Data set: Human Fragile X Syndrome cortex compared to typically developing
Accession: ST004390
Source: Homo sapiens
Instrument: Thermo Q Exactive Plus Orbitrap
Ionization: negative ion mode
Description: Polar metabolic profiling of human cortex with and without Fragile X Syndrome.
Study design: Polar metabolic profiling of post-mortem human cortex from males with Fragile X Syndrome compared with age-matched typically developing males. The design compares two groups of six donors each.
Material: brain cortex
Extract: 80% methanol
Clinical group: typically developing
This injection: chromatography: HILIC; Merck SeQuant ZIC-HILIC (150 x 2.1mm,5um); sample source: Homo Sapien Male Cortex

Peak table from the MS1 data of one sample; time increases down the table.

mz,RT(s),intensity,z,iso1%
147.067,734,4.3e4,-,-
186.078,734,3.9e4,-,-
149.046,734,3.8e4,-,-
134.864,734,3.7e4,-,-
485.200,735,9.5e4,-,-
132.867,736,6.8e4,-,-
188.939,736,4.5e4,-,-
210.931,736,4.0e4,-,-
132.983,736,4.0e4,-,-
239.871,737,9.7e4,-,-
316.848,737,5.3e4,-,-
323.146,737,4.7e4,-,-
148.961,737,3.0e4,-,-
180.957,739,8.8e4,-,-
318.848,739,7.0e4,-,-
162.959,739,6.3e4,-,-
75.993,739,3.8e4,-,-
286.912,739,3.0e4,-,-
236.870,740,1.0e5,-,-
159.893,740,3.4e4,-,-
292.892,742,5.3e4,-,-
312.850,742,4.4e4,-,-
421.056,742,3.6e4,1,33
313.931,742,3.4e4,-,-
238.870,743,1.8e5,-,-
234.872,743,1.6e5,-,-
237.871,743,1.6e5,-,-
242.873,743,9.9e4,-,-
240.871,743,2.5e5,-,-
107.035,744,2.9e5,-,-
121.028,744,2.8e5,-,-
109.040,744,2.5e5,-,-
157.051,744,5.8e4,-,-
124.050,744,5.7e4,-,-
147.067,744,5.5e4,-,-
107.024,744,5.0e4,-,-
162.893,744,5.0e4,-,-
149.046,744,3.9e4,-,-
187.062,744,3.6e4,-,-
160.051,744,3.6e4,-,-
151.050,744,3.3e4,-,-
93.008,744,3.2e4,-,-
119.024,744,3.1e4,-,-
152.046,744,3.0e4,-,-
97.039,744,2.9e4,-,-
189.003,746,7.5e4,-,-
265.045,747,5.5e4,1,8
252.133,749,4.2e4,-,-
113.034,749,3.5e4,-,-
398.239,749,3.5e4,1,21
86.023,749,3.4e4,-,-
351.051,749,3.3e4,-,-
110.023,750,3.3e5,-,-
265.057,750,1.8e5,-,-
404.117,750,7.2e4,-,-
133.051,750,6.5e4,-,-
185.077,750,6.0e4,-,-
189.077,750,4.2e4,-,-
291.055,750,3.5e4,-,-
160.892,752,3.5e4,-,-
336.899,752,3.4e4,-,-
203.088,753,1.1e5,-,-
231.154,753,1.1e5,-,-
126.055,753,2.9e4,-,-
173.008,755,7.3e4,-,-
447.942,755,5.2e4,-,-
128.526,755,4.0e4,-,-
533.174,755,3.6e4,1,26
163.048,755,3.2e4,-,-
440.022,755,9.4e4,1,17
510.118,755,5.6e4,-,-
216.051,756,2.1e5,-,-
111.008,756,1.9e5,-,-
129.091,756,1.7e5,-,-
133.013,756,1.3e5,-,-
146.094,756,9.1e4,-,-
129.038,756,3.9e4,-,-
353.178,756,3.6e4,-,-
112.039,756,3.3e4,-,-
125.096,756,3.0e4,-,-
441.944,756,2.9e4,-,-
284.041,756,1.8e5,1,12
358.019,756,8.1e4,1,15
445.942,756,3.3e4,-,-
196.061,758,1.2e5,-,-
159.527,758,1.2e5,-,-
192.022,758,4.6e4,-,-
444.943,758,3.6e4,-,-
199.133,758,3.6e4,-,-
175.024,758,3.5e4,-,-
331.184,758,1.0e5,-,-
462.004,758,9.0e4,1,14
502.014,758,6.0e4,1,17
328.048,758,3.1e4,-,-
172.061,759,1.1e5,-,-
131.034,759,1.1e5,-,-
663.116,759,8.9e4,-,-
488.138,759,7.7e4,1,27
424.036,759,7.1e4,-,-
440.009,759,4.9e4,1,37
